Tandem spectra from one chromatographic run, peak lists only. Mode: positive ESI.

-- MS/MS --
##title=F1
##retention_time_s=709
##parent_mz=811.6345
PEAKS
391.301  14
392.301  9
393.319  34
394.322  10
395.332  20
396.340  7
405.317  7
407.331  15
417.311  11
419.333  14
427.307  7
429.318  7
441.297  100
442.299  23
594.322  9
595.326  21
797.494  12
811.622  8

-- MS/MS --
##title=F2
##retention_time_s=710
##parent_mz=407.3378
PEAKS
109.100  5
121.102  5
131.084  3
133.102  3
137.132  3
149.048  3
149.130  3
161.137  7
163.060  4
163.147  3
175.148  4
177.071  4
178.079  3
189.166  7
205.100  3
217.195  3
405.317  71
407.334  100

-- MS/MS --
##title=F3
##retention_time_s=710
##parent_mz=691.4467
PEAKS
122.095  7
187.072  8
205.086  25
206.095  9
207.103  8
208.093  9
223.097  21
233.081  16
251.093  53
252.093  9
300.234  9
407.171  12
520.300  9
580.330  7
631.420  27
688.470  12
689.510  12
691.438  100

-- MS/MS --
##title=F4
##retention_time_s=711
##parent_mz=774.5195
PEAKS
244.140  40
277.108  48
288.152  42
295.117  49
334.162  52
371.332  44
383.337  87
385.345  46
391.301  37
393.317  100
395.330  77
397.353  37
407.333  47
595.330  57
600.346  42
602.353  48
714.484  90
772.503  82

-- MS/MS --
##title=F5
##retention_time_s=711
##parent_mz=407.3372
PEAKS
95.084  10
107.086  4
121.101  6
123.116  4
133.101  4
135.115  4
137.130  9
147.118  4
151.149  6
163.056  8
163.147  8
191.088  4
203.183  4
357.349  5
404.307  4
405.165  4
405.319  78
407.333  100

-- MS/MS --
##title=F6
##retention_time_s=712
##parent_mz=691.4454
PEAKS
146.117  4
187.075  4
204.887  3
205.085  17
223.095  5
233.082  6
251.091  29
252.097  6
253.146  3
269.102  4
307.148  3
407.169  3
519.294  9
631.418  7
632.421  7
688.474  6
689.475  6
691.440  100

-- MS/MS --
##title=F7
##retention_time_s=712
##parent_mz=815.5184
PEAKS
393.314  23
394.320  13
395.333  42
396.333  27
397.346  18
398.351  26
419.332  18
431.336  16
441.295  54
442.299  23
577.316  18
594.316  49
595.327  59
596.329  26
797.499  47
798.507  31
812.635  14
815.511  100

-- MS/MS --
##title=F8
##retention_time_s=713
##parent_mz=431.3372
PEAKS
119.081  6
135.119  7
145.098  9
147.115  6
149.022  7
159.117  8
177.165  11
189.073  6
249.165  8
287.171  8
307.190  8
385.344  13
393.319  8
415.346  7
417.327  7
428.418  9
429.319  70
431.332  100

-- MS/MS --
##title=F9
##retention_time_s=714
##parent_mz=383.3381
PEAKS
95.085  6
97.101  8
107.085  4
109.101  9
111.116  8
121.101  5
123.117  5
135.118  6
137.132  5
151.148  5
163.152  3
188.233  2
261.255  3
263.267  3
275.270  3
332.345  2
381.318  40
383.334  100

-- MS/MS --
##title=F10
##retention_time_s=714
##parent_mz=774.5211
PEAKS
119.085  9
277.105  12
306.171  10
316.154  9
334.163  9
383.332  31
391.303  9
393.319  18
395.333  11
403.297  10
405.321  18
406.330  10
407.330  11
408.331  9
714.492  15
715.492  12
772.499  25
774.511  100

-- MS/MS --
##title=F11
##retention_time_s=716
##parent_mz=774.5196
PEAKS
260.164  10
270.150  10
277.109  14
288.157  16
295.120  12
306.169  18
316.157  10
334.167  27
352.174  12
383.331  11
393.317  13
395.328  21
405.317  16
407.335  12
714.492  22
715.494  18
772.494  12
774.514  100

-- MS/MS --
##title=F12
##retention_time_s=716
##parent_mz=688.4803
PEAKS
177.089  20
187.075  36
205.086  52
206.090  15
223.095  23
233.081  57
251.090  65
252.094  16
269.104  85
270.103  16
325.163  21
407.165  16
459.268  23
519.293  43
571.399  15
631.415  34
686.458  25
688.474  100

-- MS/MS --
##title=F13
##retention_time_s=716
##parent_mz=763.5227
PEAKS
190.063  9
239.116  8
255.158  9
327.146  9
369.328  10
371.334  14
372.339  14
381.320  12
383.334  19
386.345  17
395.334  11
397.348  26
407.337  8
422.245  9
705.521  8
759.517  9
761.537  10
763.519  100

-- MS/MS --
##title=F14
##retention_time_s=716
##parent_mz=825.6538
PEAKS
393.316  13
405.320  25
407.333  25
409.349  14
417.315  14
421.345  14
429.319  15
431.330  11
441.297  100
442.302  38
455.313  13
456.312  12
507.273  33
594.323  17
595.329  14
731.411  21
823.617  15
825.647  19

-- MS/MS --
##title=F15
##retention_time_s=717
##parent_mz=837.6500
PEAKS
407.334  8
417.319  20
418.327  13
419.331  30
420.336  10
421.347  13
431.332  16
441.297  100
442.301  36
443.302  7
443.331  10
453.314  8
455.310  18
833.511  12
834.529  11
834.642  9
835.592  10
837.653  13

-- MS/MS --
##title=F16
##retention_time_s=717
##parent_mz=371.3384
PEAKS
76.930  2
97.100  3
101.038  3
107.083  3
127.060  2
133.069  2
137.132  4
147.084  3
211.215  2
217.160  3
259.217  3
262.260  2
269.022  2
273.214  2
307.173  2
319.342  2
369.316  24
371.334  100

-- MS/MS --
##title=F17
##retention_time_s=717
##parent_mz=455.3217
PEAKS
147.119  7
161.135  5
175.018  10
201.100  6
203.103  5
213.172  4
315.164  4
407.328  8
413.276  10
415.300  16
417.318  28
418.318  6
435.325  7
452.296  8
452.401  8
453.315  28
453.410  11
455.316  100

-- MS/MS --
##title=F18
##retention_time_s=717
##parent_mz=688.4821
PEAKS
159.080  11
187.078  28
205.087  22
223.097  18
233.081  44
251.091  77
269.102  69
307.153  11
308.151  19
325.161  22
459.265  12
516.322  16
571.396  13
628.455  15
631.418  22
632.418  16
686.466  25
688.474  100

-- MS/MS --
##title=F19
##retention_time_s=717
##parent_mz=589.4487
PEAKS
141.122  7
146.115  8
165.166  7
173.080  7
199.098  7
211.060  6
337.156  8
381.198  9
463.299  7
487.393  6
489.420  6
572.463  6
586.384  7
586.469  9
587.406  9
587.428  8
587.509  25
589.444  100

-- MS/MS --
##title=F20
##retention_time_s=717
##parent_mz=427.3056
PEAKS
91.053  10
133.102  15
135.116  13
159.116  11
163.063  9
177.073  15
187.146  17
189.075  10
215.085  11
215.178  9
217.104  16
229.191  10
257.139  10
357.270  11
383.331  14
411.345  14
425.282  25
427.301  100

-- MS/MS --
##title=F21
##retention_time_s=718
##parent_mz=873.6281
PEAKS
407.341  6
441.297  85
442.303  30
443.312  8
453.311  8
453.404  6
455.315  100
456.317  32
457.324  9
457.357  6
475.391  7
489.418  8
533.247  6
593.271  7
594.279  8
594.330  6
871.575  11
871.728  6

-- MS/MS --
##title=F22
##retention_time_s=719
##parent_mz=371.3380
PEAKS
95.084  2
97.097  3
99.045  2
109.100  2
111.116  2
125.136  2
151.073  2
185.878  2
268.259  3
317.322  3
353.332  2
355.070  2
368.421  2
368.725  2
369.316  12
369.423  2
371.334  100

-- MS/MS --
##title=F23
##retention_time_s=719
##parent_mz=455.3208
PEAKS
109.097  4
153.035  4
163.145  5
175.015  4
215.187  4
283.246  5
309.254  5
407.338  4
413.280  5
415.300  12
417.318  14
435.323  5
436.371  4
452.305  4
452.402  3
453.314  16
453.411  25
455.316  100

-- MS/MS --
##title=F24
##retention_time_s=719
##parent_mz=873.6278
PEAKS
189.086  4
385.342  5
397.347  4
417.313  4
441.298  73
442.301  24
443.314  6
451.308  6
453.310  7
455.313  100
456.316  17
457.322  9
459.383  5
479.325  4
533.260  4
593.273  5
595.284  4
871.588  4

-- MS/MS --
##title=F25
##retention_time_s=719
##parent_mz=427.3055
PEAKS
175.056  14
191.093  15
194.162  10
199.147  9
200.104  10
201.076  13
203.091  9
242.264  11
243.213  12
283.248  10
381.319  17
383.334  15
385.357  12
397.292  11
424.351  12
425.290  34
425.374  21
427.303  100

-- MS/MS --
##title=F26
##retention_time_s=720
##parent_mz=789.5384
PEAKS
371.338  22
383.337  9
385.347  11
393.319  7
395.338  21
397.347  16
405.317  10
407.331  16
409.353  8
417.324  9
419.334  11
420.344  7
421.345  12
422.353  8
787.483  11
787.536  9
787.663  6
789.533  100

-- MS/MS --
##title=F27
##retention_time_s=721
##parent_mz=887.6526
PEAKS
109.100  6
405.316  9
407.339  6
441.290  7
453.311  9
455.314  100
456.314  40
457.347  8
467.329  9
475.321  6
485.324  9
489.409  8
492.413  7
503.386  7
503.433  7
523.356  6
611.319  7
887.656  20

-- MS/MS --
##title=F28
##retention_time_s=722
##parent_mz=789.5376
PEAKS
318.169  6
371.338  4
383.335  9
385.348  4
393.312  5
395.334  7
397.346  7
405.323  9
407.334  9
408.338  6
409.349  5
419.332  10
420.330  5
421.342  5
567.296  5
786.509  10
787.536  6
789.532  100

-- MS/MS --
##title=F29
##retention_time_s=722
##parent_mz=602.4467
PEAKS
133.064  11
161.059  23
179.069  31
189.054  16
197.079  12
207.066  39
225.076  100
226.080  15
299.153  11
321.128  11
411.274  15
433.257  41
434.257  12
490.314  10
493.277  18
545.381  39
600.422  23
602.439  55

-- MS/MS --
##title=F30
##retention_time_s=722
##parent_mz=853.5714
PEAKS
179.105  15
371.345  15
395.344  15
418.324  13
419.332  24
421.260  15
421.350  15
441.298  20
445.351  20
455.316  100
456.320  36
457.319  17
507.278  19
580.307  26
581.315  76
582.314  39
851.666  15
853.560  79

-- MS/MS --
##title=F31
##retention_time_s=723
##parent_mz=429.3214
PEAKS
149.023  36
159.117  8
163.065  6
165.166  8
167.034  8
175.058  13
189.161  8
205.197  6
229.098  7
357.252  6
381.344  7
383.335  8
384.332  6
385.358  6
411.362  10
412.355  7
427.297  16
429.317  100

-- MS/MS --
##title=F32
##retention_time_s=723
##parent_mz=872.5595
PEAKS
344.189  15
407.330  8
409.349  7
419.334  10
440.295  9
441.297  53
442.301  23
443.330  19
453.320  8
455.314  100
456.318  16
457.330  9
481.338  7
593.280  11
752.503  8
812.532  16
813.539  10
872.553  84

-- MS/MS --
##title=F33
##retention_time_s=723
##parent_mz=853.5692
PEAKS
395.332  11
418.326  10
419.330  32
421.349  20
422.344  16
431.337  15
433.346  16
434.356  10
441.293  13
455.314  83
456.320  25
459.357  13
461.367  13
580.302  13
581.311  87
582.315  41
851.639  13
853.561  100

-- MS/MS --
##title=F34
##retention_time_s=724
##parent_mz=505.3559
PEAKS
122.101  20
157.114  11
177.067  12
260.130  11
394.226  10
405.318  24
407.331  39
408.336  17
409.351  25
463.291  16
463.391  10
465.316  14
466.319  11
489.420  10
502.334  12
502.392  24
503.425  70
505.351  100

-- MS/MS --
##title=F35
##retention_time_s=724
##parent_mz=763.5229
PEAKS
255.131  2
300.158  2
364.172  2
371.333  5
383.332  3
393.323  3
394.317  3
395.334  6
397.348  3
420.243  2
421.233  2
479.246  2
513.269  2
567.299  4
625.453  2
735.529  3
760.770  2
763.518  100

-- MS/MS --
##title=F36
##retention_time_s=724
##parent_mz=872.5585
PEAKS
344.185  8
372.179  13
390.190  8
421.350  8
441.298  74
442.303  15
443.323  11
445.343  7
453.316  7
455.314  100
456.317  37
457.324  7
593.272  9
594.287  8
640.377  7
812.533  9
813.556  14
872.552  78

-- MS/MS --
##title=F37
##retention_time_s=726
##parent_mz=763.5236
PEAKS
273.151  1
365.253  1
369.313  1
371.336  4
383.333  2
395.331  2
397.351  1
407.348  1
420.237  2
505.267  1
567.289  2
719.492  2
720.491  3
735.530  1
736.513  1
761.521  2
761.604  1
763.515  100

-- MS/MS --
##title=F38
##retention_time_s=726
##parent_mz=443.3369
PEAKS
121.099  8
147.118  6
173.132  7
189.070  6
215.180  7
217.102  6
231.208  7
273.220  6
325.282  5
397.342  6
397.392  7
403.302  22
405.314  22
429.311  6
440.379  5
441.309  57
441.412  24
443.332  100

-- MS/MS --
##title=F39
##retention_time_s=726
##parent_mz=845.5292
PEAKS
395.336  15
397.347  19
414.273  22
417.314  45
421.351  15
431.326  22
433.351  17
441.300  16
455.313  100
456.321  24
521.289  22
522.293  22
608.335  22
609.336  22
813.485  53
842.565  15
842.691  15
843.704  15

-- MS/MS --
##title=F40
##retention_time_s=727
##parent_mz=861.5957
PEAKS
419.334  18
427.298  11
429.315  33
431.331  39
433.345  18
441.300  12
443.327  15
445.347  12
455.314  100
456.316  37
459.371  11
493.347  9
551.268  9
582.289  21
583.291  26
584.295  11
859.600  9
861.588  79

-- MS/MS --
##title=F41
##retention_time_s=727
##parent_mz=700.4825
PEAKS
146.114  8
228.134  6
256.133  8
274.140  10
292.152  7
302.145  6
320.148  20
321.154  13
416.203  9
455.325  6
528.329  10
588.355  6
640.450  20
641.457  13
642.465  6
661.520  7
697.610  8
700.476  100

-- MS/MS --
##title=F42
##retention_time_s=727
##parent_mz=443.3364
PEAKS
97.097  8
109.110  9
163.055  8
190.068  11
205.098  13
297.262  8
299.177  9
395.369  9
397.347  9
398.355  10
400.358  8
403.301  10
405.316  24
431.820  8
440.423  13
441.313  80
441.410  35
443.332  100

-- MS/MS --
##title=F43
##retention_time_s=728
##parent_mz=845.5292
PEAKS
409.345  12
410.348  16
413.264  43
417.318  22
433.350  14
434.349  11
435.356  10
447.355  12
455.313  88
456.322  27
458.342  10
459.362  13
521.293  20
813.485  15
842.672  12
843.553  12
843.703  12
845.518  100

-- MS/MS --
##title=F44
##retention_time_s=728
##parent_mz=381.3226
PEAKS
95.089  11
97.100  19
111.120  10
119.085  10
151.152  9
153.161  6
165.167  14
229.861  10
247.241  12
365.320  7
365.377  7
367.395  8
379.363  12
381.318  100

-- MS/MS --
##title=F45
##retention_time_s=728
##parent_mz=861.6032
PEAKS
383.330  10
396.344  10
409.358  14
427.297  18
429.319  14
431.329  27
433.345  11
441.319  12
445.345  9
455.313  100
456.316  31
457.321  9
469.342  10
567.257  10
582.283  28
583.288  29
584.291  14
859.621  14

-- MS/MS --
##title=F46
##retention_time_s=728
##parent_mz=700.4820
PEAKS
146.116  5
228.141  4
256.134  12
261.114  7
274.146  21
284.130  6
292.152  4
302.140  11
320.150  32
321.153  9
416.205  9
528.327  18
584.383  4
588.349  11
640.458  21
641.455  10
642.464  6
700.475  100

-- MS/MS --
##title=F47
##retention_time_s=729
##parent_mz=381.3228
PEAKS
95.084  28
107.085  10
109.098  21
111.117  11
125.133  9
135.115  6
151.148  6
163.148  10
165.169  7
175.115  6
271.216  6
331.338  15
333.351  14
379.239  6
379.300  8
379.373  16
381.320  100

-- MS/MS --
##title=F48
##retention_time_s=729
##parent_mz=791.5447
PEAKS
383.340  5
385.345  4
393.316  3
395.337  5
398.354  3
407.335  4
408.336  5
409.346  6
410.349  3
411.365  3
419.339  7
567.290  3
728.501  4
787.521  10
788.526  9
789.448  3
789.530  100
791.537  29

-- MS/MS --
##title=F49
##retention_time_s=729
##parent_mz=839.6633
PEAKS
405.316  17
406.315  13
407.333  23
409.351  24
417.313  10
420.338  10
421.349  17
431.327  19
433.359  9
435.357  12
436.360  9
443.329  15
445.347  15
453.326  9
455.313  100
456.320  24
457.319  11
837.636  15

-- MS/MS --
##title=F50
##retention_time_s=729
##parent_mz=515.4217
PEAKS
109.064  34
122.099  38
135.117  23
146.117  50
153.057  29
181.050  51
199.068  29
255.123  100
315.302  24
407.239  67
417.317  30
419.333  61
420.330  22
475.296  25
481.423  27
512.396  32
513.335  24
513.402  76

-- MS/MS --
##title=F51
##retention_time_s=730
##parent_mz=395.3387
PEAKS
95.087  8
97.072  5
97.100  5
111.118  8
123.116  12
137.134  14
147.120  5
151.148  10
157.103  5
164.148  5
167.176  5
177.167  6
221.224  7
265.108  7
294.684  5
393.203  17
393.316  100
393.389  5

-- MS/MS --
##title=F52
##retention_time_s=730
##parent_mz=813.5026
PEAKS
383.333  17
384.339  9
385.349  12
395.333  13
406.321  9
407.337  11
409.345  14
417.314  15
419.336  19
421.344  11
431.330  13
445.350  15
566.289  38
567.295  100
568.299  51
569.303  11
810.510  8
813.492  96

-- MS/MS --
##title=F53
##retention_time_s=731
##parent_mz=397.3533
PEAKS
95.086  9
96.085  3
109.101  9
110.103  4
121.102  7
123.118  7
137.133  5
149.134  7
161.103  3
163.148  5
203.145  3
345.350  3
346.351  3
394.326  3
394.399  4
395.172  3
395.334  77
397.350  100

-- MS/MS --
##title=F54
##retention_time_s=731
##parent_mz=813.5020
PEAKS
384.336  8
395.332  11
397.346  8
405.315  13
407.331  10
417.317  16
419.333  16
421.347  12
431.337  11
433.349  10
441.407  8
566.287  23
567.295  92
568.296  34
594.318  11
595.323  13
811.577  8
813.492  100

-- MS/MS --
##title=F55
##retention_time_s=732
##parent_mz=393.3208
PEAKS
95.085  5
107.083  6
109.099  7
123.115  4
133.100  7
137.133  8
149.022  12
161.100  4
177.166  5
249.253  5
259.235  5
287.272  5
299.797  4
303.297  5
391.151  6
391.184  5
391.304  6
393.316  100

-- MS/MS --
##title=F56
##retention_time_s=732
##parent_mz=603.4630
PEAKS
137.039  10
146.119  11
161.069  7
177.092  7
214.167  7
225.076  8
251.096  7
378.182  8
433.256  9
503.420  15
523.403  7
563.420  8
570.438  13
586.502  7
600.422  24
601.435  36
601.544  14
603.458  100

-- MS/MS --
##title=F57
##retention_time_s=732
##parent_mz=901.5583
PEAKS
407.331  18
409.348  17
421.338  24
455.314  31
465.421  14
467.334  21
469.337  25
515.417  17
519.364  100
520.377  25
521.376  15
547.233  15
548.235  16
607.258  22
608.253  18
625.266  21
899.571  18
901.545  47

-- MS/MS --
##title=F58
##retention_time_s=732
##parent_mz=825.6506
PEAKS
393.317  21
395.334  11
397.349  12
407.330  12
409.352  14
414.214  8
417.320  9
419.333  19
421.349  13
431.338  15
432.231  32
433.350  9
455.313  40
456.312  10
551.261  10
584.302  9
609.304  19
627.318  100

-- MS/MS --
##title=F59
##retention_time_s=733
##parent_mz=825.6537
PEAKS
393.318  27
395.333  21
397.343  16
407.334  27
409.353  34
419.332  36
421.349  20
423.365  18
429.323  21
431.329  35
432.231  32
433.352  27
443.333  29
455.313  89
551.268  19
609.306  16
627.316  100
823.542  20

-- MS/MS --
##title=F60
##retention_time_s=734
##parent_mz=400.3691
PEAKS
95.085  16
115.060  27
123.111  11
185.137  17
260.209  14
298.064  17
382.304  13
382.362  16
397.346  100
398.355  60

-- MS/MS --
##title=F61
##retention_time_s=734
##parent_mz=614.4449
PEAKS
103.059  3
111.123  3
146.118  6
291.715  3
370.238  3
372.177  4
390.189  10
502.313  20
503.313  7
504.314  4
513.410  3
611.471  7
611.512  11
611.623  3
612.424  4
612.455  4
612.520  4
614.438  100

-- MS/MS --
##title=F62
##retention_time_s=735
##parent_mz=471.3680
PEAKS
109.100  13
165.074  10
199.145  11
371.333  44
372.340  12
428.305  11
429.315  69
430.320  19
431.330  100
432.333  21
433.347  15
449.343  16
452.375  11
455.344  9
468.426  19
469.342  48
469.441  37
471.363  74

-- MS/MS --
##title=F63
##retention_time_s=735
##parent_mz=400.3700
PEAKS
109.097  7
123.119  7
127.114  9
133.103  9
152.160  11
163.153  10
199.129  9
203.142  6
272.025  9
393.014  9
397.347  86
398.040  7
398.351  100

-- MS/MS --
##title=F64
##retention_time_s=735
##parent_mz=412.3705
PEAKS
95.083  6
109.103  9
111.116  6
123.116  9
137.132  7
151.142  5
163.142  6
173.139  5
189.166  5
190.225  7
199.144  6
220.196  7
241.119  6
260.213  5
309.264  7
409.349  100
410.352  70
412.367  28

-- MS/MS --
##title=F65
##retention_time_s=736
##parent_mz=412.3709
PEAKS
95.083  8
109.100  23
111.116  12
121.101  9
137.132  12
149.136  10
151.144  7
162.101  11
233.233  10
239.176  9
371.326  6
406.373  10
409.349  100
410.354  96
410.403  8
412.368  53

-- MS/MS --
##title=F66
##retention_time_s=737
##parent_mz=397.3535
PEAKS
95.087  4
97.099  4
109.101  4
112.117  3
122.128  2
123.117  4
135.118  3
139.147  2
151.145  2
235.238  2
249.262  2
275.268  2
345.346  3
362.203  2
394.317  3
395.335  69
395.394  3
397.350  100

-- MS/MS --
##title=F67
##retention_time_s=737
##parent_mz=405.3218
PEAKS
105.070  5
107.086  5
109.102  7
121.103  6
147.117  7
149.042  5
151.148  5
161.131  5
163.056  8
189.159  5
191.087  5
191.179  8
217.194  6
286.147  4
355.331  4
403.299  10
403.369  5
405.317  100

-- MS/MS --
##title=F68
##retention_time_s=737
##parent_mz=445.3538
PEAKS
107.087  10
119.088  7
135.117  10
149.024  38
165.070  9
167.031  8
191.175  6
205.194  6
245.136  6
397.361  8
399.366  8
405.314  10
407.330  10
408.338  10
442.318  8
442.420  7
443.331  80
445.349  100

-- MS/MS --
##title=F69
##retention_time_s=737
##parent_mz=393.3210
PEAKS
97.113  6
121.102  6
123.116  9
130.836  6
149.023  8
149.128  8
150.135  6
161.131  9
179.178  10
191.178  7
233.233  8
262.276  6
301.293  6
390.377  7
391.193  6
391.283  6
391.371  8
393.316  100

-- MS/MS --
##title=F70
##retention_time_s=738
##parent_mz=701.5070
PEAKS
135.116  12
146.119  14
215.088  9
256.124  9
257.141  15
274.145  10
320.148  20
416.206  11
431.250  10
445.310  9
459.315  9
461.298  9
528.324  9
685.415  9
698.673  10
699.501  16
699.541  14
701.505  100

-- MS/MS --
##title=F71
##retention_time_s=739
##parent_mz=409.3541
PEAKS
95.085  17
107.085  9
109.101  16
121.100  13
123.116  15
133.104  4
135.118  9
137.130  6
149.133  5
163.148  10
165.164  6
177.161  4
191.179  6
203.176  4
289.291  4
359.369  6
407.333  72
409.350  100

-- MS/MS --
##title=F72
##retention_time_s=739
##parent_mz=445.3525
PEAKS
109.099  12
121.100  10
137.135  11
147.116  8
149.024  30
149.133  8
163.148  9
177.167  8
289.183  8
393.358  8
399.361  11
405.318  22
407.331  10
442.317  9
442.442  9
443.331  90
443.402  8
445.348  100

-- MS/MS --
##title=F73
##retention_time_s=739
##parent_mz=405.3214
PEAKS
109.099  6
123.115  4
135.120  4
158.108  4
159.117  7
163.148  8
177.074  8
177.165  10
217.201  4
219.221  4
313.296  5
355.342  6
357.351  6
358.355  6
380.670  4
403.305  5
403.376  5
405.317  100

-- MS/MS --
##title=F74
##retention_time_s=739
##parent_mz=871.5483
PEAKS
446.351  8
455.316  13
457.345  11
479.240  8
493.255  9
494.267  29
495.270  10
522.297  10
566.288  29
567.295  59
568.300  17
592.274  8
593.272  11
635.353  8
839.513  33
840.513  20
841.508  15
871.539  100

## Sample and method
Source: Cyanobacteria
Instrument: maXis
Preparation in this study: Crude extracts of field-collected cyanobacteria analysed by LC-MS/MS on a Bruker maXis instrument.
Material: field-collected marine cyanobacteria crude extract
Method: maXis LC-MS/MS
Title: Marine Cyanobacteria of Panamanian and Red Sea Origin
MassIVE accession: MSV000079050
